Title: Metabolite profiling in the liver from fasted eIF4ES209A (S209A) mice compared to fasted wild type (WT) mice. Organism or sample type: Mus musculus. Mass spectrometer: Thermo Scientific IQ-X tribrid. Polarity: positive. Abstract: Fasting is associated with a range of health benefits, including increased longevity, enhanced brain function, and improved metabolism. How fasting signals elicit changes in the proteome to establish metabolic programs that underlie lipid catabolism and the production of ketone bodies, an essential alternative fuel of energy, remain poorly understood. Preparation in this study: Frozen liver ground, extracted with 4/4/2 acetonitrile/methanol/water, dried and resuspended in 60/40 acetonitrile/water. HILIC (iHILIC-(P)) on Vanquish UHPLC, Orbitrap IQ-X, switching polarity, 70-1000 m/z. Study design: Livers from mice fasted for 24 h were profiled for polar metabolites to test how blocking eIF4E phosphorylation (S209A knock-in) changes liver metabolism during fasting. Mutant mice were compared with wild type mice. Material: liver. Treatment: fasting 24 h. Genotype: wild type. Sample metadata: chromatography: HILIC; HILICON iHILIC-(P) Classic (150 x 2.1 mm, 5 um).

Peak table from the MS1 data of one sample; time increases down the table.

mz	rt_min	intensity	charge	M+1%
239.994	4.38	2.6e4	-	-
161.092	4.40	1.7e5	-	-
219.137	4.40	1.0e5	-	-
624.212	4.40	3.8e4	1	47
496.340	4.43	4.1e5	1	26
413.125	4.43	1.7e5	1	20
120.102	4.43	1.2e5	-	-
524.372	4.43	1.2e5	1	25
520.340	4.43	1.1e5	-	-
780.554	4.43	9.1e4	-	-
159.065	4.43	7.6e4	-	-
85.028	4.43	7.6e4	-	-
166.067	4.43	5.7e4	-	-
265.140	4.43	5.6e4	-	-
137.031	4.43	5.1e4	-	-
757.558	4.43	4.9e4	-	-
615.181	4.43	4.8e4	1	31
197.059	4.43	4.5e4	-	-
276.090	4.43	4.5e4	-	-
833.589	4.43	4.4e4	-	-
166.108	4.43	4.0e4	-	-
522.356	4.43	3.8e4	-	-
137.060	4.43	3.8e4	-	-
188.069	4.43	3.5e4	-	-
544.340	4.43	3.4e4	-	-
805.557	4.43	2.6e4	-	-
344.207	4.46	1.6e5	1	16
218.149	4.46	1.2e5	-	-
362.233	4.46	8.3e4	-	-
118.065	4.46	4.5e4	-	-
190.087	4.46	3.3e4	-	-
165.525	4.46	3.3e4	-	-
404.218	4.46	3.2e4	-	-
221.092	4.46	3.0e4	-	-
110.035	4.46	2.6e4	-	-
148.076	4.46	2.6e4	-	-
362.219	4.46	2.5e4	-	-
103.054	4.48	4.0e5	1	11
131.049	4.48	3.9e5	1	9
192.105	4.48	3.6e5	1	8
237.087	4.48	2.2e5	1	16
175.079	4.48	2.1e5	1	13
167.083	4.48	1.8e5	-	-
332.146	4.48	1.1e5	-	-
107.049	4.48	1.0e5	-	-
548.297	4.48	6.9e4	-	-
236.113	4.48	5.7e4	-	-
121.078	4.48	4.2e4	-	-
274.202	4.48	3.8e4	-	-
91.054	4.48	3.1e4	-	-
292.139	4.48	2.9e4	-	-
166.650	4.48	2.7e4	-	-
168.077	4.51	2.0e5	-	-
330.060	4.51	1.7e5	-	-
240.109	4.51	1.2e5	-	-
295.067	4.51	1.1e5	-	-
307.152	4.51	7.5e4	-	-
432.384	4.51	6.9e4	1	41
166.073	4.51	6.7e4	-	-
234.091	4.51	6.1e4	-	-
270.113	4.51	5.4e4	-	-
461.255	4.51	4.3e4	-	-
204.087	4.51	3.2e4	-	-
123.085	4.51	2.6e4	-	-
228.098	4.53	2.9e5	-	-
241.155	4.53	2.1e5	1	12
282.119	4.53	1.4e5	-	-
242.114	4.53	1.3e5	-	-
302.025	4.53	7.8e4	-	-
200.237	4.53	6.8e4	-	-
154.086	4.53	6.0e4	-	-
392.150	4.53	5.4e4	-	-
531.409	4.53	4.9e4	-	-
227.103	4.53	4.0e4	-	-
422.214	4.53	3.4e4	-	-
521.344	4.53	3.4e4	-	-
196.080	4.53	3.2e4	-	-
180.087	4.53	3.2e4	-	-
304.101	4.53	3.1e4	-	-
209.154	4.53	3.0e4	-	-
304.022	4.53	2.6e4	-	-
304.151	4.56	1.8e5	-	-
319.141	4.56	1.7e5	1	16
480.201	4.56	1.3e5	-	-
212.086	4.56	1.3e5	-	-
239.139	4.56	1.3e5	-	-
298.115	4.56	1.2e5	-	-
365.208	4.56	9.7e4	1	27
186.087	4.56	7.9e4	-	-
383.219	4.56	6.4e4	-	-
310.202	4.56	5.9e4	-	-
414.179	4.56	5.0e4	-	-
274.111	4.56	4.3e4	-	-
301.140	4.56	4.3e4	-	-
126.077	4.56	3.8e4	-	-
361.140	4.56	3.2e4	-	-
568.340	4.56	3.0e4	-	-
533.326	4.56	2.7e4	-	-
351.177	4.58	3.5e5	1	17
120.066	4.58	1.6e5	-	-
108.048	4.58	1.0e5	-	-
250.094	4.58	9.1e4	-	-
231.134	4.58	8.5e4	-	-
130.061	4.58	5.8e4	-	-
265.085	4.58	5.6e4	-	-
222.043	4.58	5.4e4	-	-
254.111	4.58	5.1e4	-	-
804.554	4.58	3.8e4	-	-
232.129	4.61	3.8e5	1	8
173.067	4.61	1.6e5	-	-
264.108	4.61	1.5e5	-	-
286.090	4.61	1.3e5	-	-
173.092	4.61	1.2e5	-	-
102.055	4.61	1.1e5	-	-
215.103	4.61	1.0e5	-	-
212.083	4.61	1.0e5	-	-
257.150	4.61	9.1e4	-	-
189.123	4.61	6.1e4	-	-
146.081	4.61	4.7e4	-	-
373.159	4.61	4.5e4	-	-
155.045	4.61	4.5e4	-	-
193.134	4.61	4.2e4	-	-
342.192	4.61	3.7e4	-	-
186.222	4.61	3.1e4	-	-
114.055	4.64	1.5e5	-	-
573.175	4.64	9.5e4	-	-
269.125	4.64	9.3e4	-	-
159.113	4.64	6.1e4	-	-
226.108	4.64	5.8e4	-	-
333.169	4.64	5.2e4	-	-
291.156	4.64	3.0e4	-	-
190.108	4.66	3.8e5	1	10
253.117	4.66	3.2e5	-	-
110.071	4.66	2.2e5	-	-
241.080	4.66	2.0e5	1	24
323.145	4.66	1.9e5	1	15
180.077	4.66	1.6e5	-	-
270.120	4.66	1.4e5	-	-
254.125	4.66	1.4e5	-	-
199.085	4.66	1.3e5	-	-
156.077	4.66	1.2e5	-	-
152.082	4.66	9.9e4	-	-
174.185	4.66	9.2e4	-	-
168.066	4.66	9.1e4	-	-
188.092	4.66	8.6e4	-	-
257.054	4.66	6.8e4	-	-
202.071	4.66	5.2e4	-	-
184.060	4.66	4.8e4	-	-
409.176	4.66	4.7e4	-	-
318.192	4.66	4.3e4	-	-
274.140	4.66	3.8e4	-	-
208.128	4.66	3.7e4	-	-
240.171	4.66	3.5e4	-	-
145.986	4.66	3.4e4	-	-
220.069	4.66	3.3e4	-	-
193.101	4.66	3.3e4	-	-
216.067	4.66	2.8e4	-	-
156.175	4.66	2.6e4	-	-
252.049	4.66	2.6e4	-	-
465.213	4.66	2.5e4	-	-
178.086	4.69	1.7e5	-	-
288.145	4.69	4.5e4	-	-
201.087	4.69	4.3e4	-	-
315.158	4.69	3.9e4	-	-
228.196	4.69	3.4e4	-	-
451.179	4.69	2.9e4	-	-
186.113	4.71	1.4e5	-	-
121.966	4.71	1.0e5	-	-
144.108	4.71	7.5e4	-	-
310.140	4.71	7.0e4	-	-
226.144	4.71	5.4e4	-	-
252.124	4.71	3.9e4	-	-
351.096	4.71	3.8e4	-	-
104.072	4.71	3.5e4	-	-
656.253	4.71	2.5e4	-	-
250.051	4.74	3.3e5	1	6
185.627	4.74	3.2e5	2	17
312.112	4.74	2.6e5	-	-
423.184	4.74	1.5e5	-	-
233.915	4.74	1.3e5	-	-
212.165	4.74	9.0e4	-	-
271.069	4.74	8.9e4	-	-
220.118	4.74	6.9e4	-	-
175.071	4.74	5.6e4	-	-
253.130	4.74	5.2e4	-	-
294.101	4.74	5.1e4	-	-
100.039	4.74	4.8e4	-	-
123.964	4.74	4.8e4	-	-
439.186	4.74	4.2e4	-	-
216.087	4.74	4.1e4	-	-
406.165	4.74	3.8e4	-	-
208.118	4.74	3.5e4	-	-
400.131	4.74	3.1e4	-	-
145.099	4.74	2.9e4	-	-
150.055	4.74	2.8e4	-	-
116.107	4.74	2.6e4	-	-
140.082	4.74	2.5e4	-	-
255.095	4.77	2.7e5	-	-
172.097	4.77	2.4e5	-	-
76.076	4.77	1.2e5	-	-
250.119	4.77	1.1e5	-	-
144.109	4.77	6.4e4	-	-
133.061	4.77	5.0e4	-	-
839.061	4.77	3.6e4	1	71
210.088	4.77	3.4e4	-	-
146.980	4.79	3.5e5	1	5
184.064	4.79	5.1e4	-	-
164.057	4.79	4.0e4	-	-
127.050	4.79	4.0e4	-	-
162.113	4.79	3.5e4	-	-
261.145	4.79	2.8e4	-	-
105.954	4.79	2.8e4	-	-
117.139	4.79	2.8e4	-	-
285.083	4.82	2.3e5	-	-
86.060	4.82	1.8e5	-	-
839.463	4.82	1.1e5	-	-
839.262	4.82	1.1e5	-	-
235.913	4.82	1.1e5	-	-
191.085	4.82	1.1e5	-	-
400.245	4.82	1.1e5	-	-
330.192	4.82	1.0e5	-	-
839.663	4.82	1.0e5	-	-
417.199	4.82	8.9e4	-	-
148.097	4.82	8.1e4	-	-
153.041	4.82	7.3e4	-	-
232.119	4.82	7.0e4	-	-
839.864	4.82	6.0e4	-	-
180.102	4.82	5.3e4	-	-
332.207	4.82	5.1e4	-	-
255.109	4.82	4.9e4	-	-
425.196	4.82	4.9e4	-	-
236.132	4.82	4.7e4	-	-
432.181	4.82	4.6e4	-	-
462.395	4.82	4.2e4	-	-
267.134	4.82	4.2e4	-	-
297.160	4.82	3.9e4	-	-
260.186	4.82	3.8e4	-	-
288.254	4.82	3.3e4	-	-
285.218	4.82	3.0e4	-	-
372.187	4.82	2.9e4	-	-
203.103	4.82	2.8e4	-	-
229.118	4.82	2.8e4	-	-
702.173	4.82	2.7e4	-	-
237.911	4.82	2.6e4	-	-
322.107	4.84	3.9e5	1	14
292.151	4.84	2.9e5	1	12
221.113	4.84	1.7e5	-	-
148.060	4.84	1.4e5	-	-
189.095	4.84	1.3e5	-	-
359.193	4.84	1.2e5	1	26
189.074	4.84	8.4e4	-	-
304.176	4.84	6.5e4	-	-
88.112	4.84	5.9e4	-	-
213.124	4.84	5.4e4	-	-
165.087	4.84	4.9e4	-	-
194.048	4.84	4.9e4	-	-
152.071	4.84	3.2e4	-	-
117.066	4.84	2.9e4	-	-
147.076	4.87	3.7e5	-	-
143.082	4.87	2.8e5	-	-
144.066	4.87	2.3e5	-	-
189.097	4.87	2.1e5	-	-
102.055	4.87	1.5e5	-	-
106.086	4.87	1.0e5	-	-
570.192	4.87	9.2e4	-	-
126.055	4.87	5.5e4	-	-
189.103	4.87	5.4e4	-	-
414.261	4.87	5.3e4	-	-
462.168	4.87	3.3e4	-	-
362.218	4.90	2.8e5	1	18
190.085	4.90	1.6e5	-	-
399.149	4.90	1.3e5	-	-
448.415	4.90	5.0e4	1	34
150.077	4.90	3.4e4	-	-
310.177	4.90	3.3e4	-	-
608.148	4.90	2.6e4	-	-
130.086	4.92	2.8e5	-	-
159.113	4.92	2.5e5	1	7
261.127	4.92	1.7e5	-	-
320.182	4.92	1.5e5	-	-
717.200	4.92	1.3e5	1	24
262.111	4.92	1.0e5	-	-
514.313	4.92	1.0e5	1	38
234.097	4.92	3.4e4	-	-
246.124	4.92	3.2e4	-	-
89.775	4.92	2.9e4	-	-
437.081	4.92	2.6e4	-	-
89.777	4.92	2.5e4	-	-
381.086	4.95	3.5e5	1	11
132.095	4.95	3.0e5	-	-
127.073	4.95	2.9e5	-	-
592.174	4.95	1.1e5	-	-
739.182	4.95	8.2e4	1	27
206.102	4.95	7.6e4	-	-
630.359	4.95	7.0e4	2	69
337.161	4.95	2.4e4	-	-
259.104	4.97	1.5e5	-	-
490.199	4.97	1.3e5	-	-
626.387	4.97	9.7e4	1	38
200.122	4.97	8.0e4	-	-
174.113	4.97	7.6e4	-	-
397.060	4.97	7.3e4	-	-
370.234	4.97	5.9e4	-	-
87.093	4.97	5.2e4	-	-
225.090	4.97	4.9e4	-	-
529.209	4.97	4.7e4	-	-
150.058	4.97	3.7e4	-	-
312.111	5.00	3.9e5	1	9
201.087	5.00	2.5e5	-	-
86.098	5.00	2.0e5	-	-
113.000	5.00	7.0e4	-	-
132.089	5.00	5.3e4	-	-
132.502	5.00	4.5e4	-	-
187.037	5.02	1.9e5	-	-
209.092	5.02	1.5e5	-	-
158.118	5.02	1.1e5	-	-
179.005	5.02	8.3e4	-	-
288.192	5.05	4.0e5	-	-
118.076	5.05	2.8e5	-	-
378.134	5.05	1.5e5	-	-
176.092	5.05	4.8e4	-	-
236.163	5.08	4.2e5	-	-
364.246	5.08	3.5e5	-	-
117.750	5.08	1.3e5	-	-
121.094	5.08	6.4e4	-	-
118.095	5.10	3.4e5	-	-
140.068	5.10	2.5e5	-	-
329.174	5.10	2.4e5	-	-
118.099	5.10	1.6e5	-	-
118.073	5.10	1.6e5	-	-
118.101	5.10	1.5e5	-	-
205.121	5.13	2.3e5	-	-
85.028	5.15	3.3e5	-	-
200.176	5.15	3.0e5	-	-
145.049	5.15	2.8e5	-	-
204.138	5.18	3.5e5	-	-
138.043	5.18	3.1e5	-	-
303.192	5.18	2.7e5	-	-
559.151	5.18	2.0e5	-	-
176.139	5.18	1.8e5	-	-
186.113	5.20	3.6e5	-	-
307.044	5.20	2.1e5	-	-
710.138	5.20	1.3e5	-	-
899.243	5.20	7.1e4	-	-
76.461	5.20	5.5e4	-	-
486.194	5.20	4.6e4	-	-
410.106	5.23	1.6e5	-	-
202.119	5.23	1.1e5	-	-
514.313	5.23	1.0e5	-	-
75.026	5.23	6.7e4	-	-
172.060	5.23	6.6e4	-	-
303.155	5.23	4.7e4	-	-
281.143	5.23	4.3e4	-	-
369.133	5.23	4.1e4	-	-
132.108	5.26	3.0e5	-	-
758.569	5.26	2.3e5	-	-
331.150	5.26	1.6e5	-	-
302.142	5.26	1.4e5	-	-
496.340	5.26	1.2e5	1	29
86.100	5.26	1.2e5	-	-
133.099	5.26	1.1e5	-	-
807.572	5.26	9.1e4	-	-
783.573	5.26	6.2e4	1	66
760.579	5.26	5.1e4	-	-
139.087	5.26	5.0e4	-	-
531.408	5.26	4.3e4	-	-
756.553	5.26	4.0e4	-	-
275.124	5.26	3.7e4	-	-
155.082	5.26	3.3e4	-	-
764.522	5.26	2.9e4	-	-
780.552	5.26	2.6e4	-	-
159.076	5.28	3.6e5	-	-
157.097	5.28	3.4e5	1	10
115.087	5.28	2.4e5	-	-
132.096	5.28	1.5e5	-	-
114.055	5.28	1.4e5	-	-
330.191	5.28	1.2e5	-	-
70.065	5.28	1.0e5	-	-
183.077	5.28	8.7e4	-	-
300.121	5.28	7.3e4	-	-
272.197	5.28	5.0e4	-	-
200.103	5.28	4.3e4	-	-
164.092	5.28	4.2e4	-	-
153.041	5.28	3.9e4	-	-
154.086	5.28	3.1e4	-	-
244.154	5.28	3.1e4	-	-
240.096	5.31	3.7e5	1	8
631.123	5.31	1.7e5	1	32
189.087	5.31	1.7e5	-	-
256.070	5.31	1.4e5	-	-
362.218	5.31	7.0e4	-	-
175.108	5.31	6.2e4	-	-
322.107	5.31	3.6e4	-	-
294.155	5.31	3.2e4	-	-
381.086	5.31	2.9e4	-	-
148.043	5.33	4.1e5	1	5
102.055	5.33	2.4e5	-	-
119.016	5.33	2.4e5	-	-
360.202	5.33	1.6e5	1	22
102.037	5.33	1.6e5	-	-
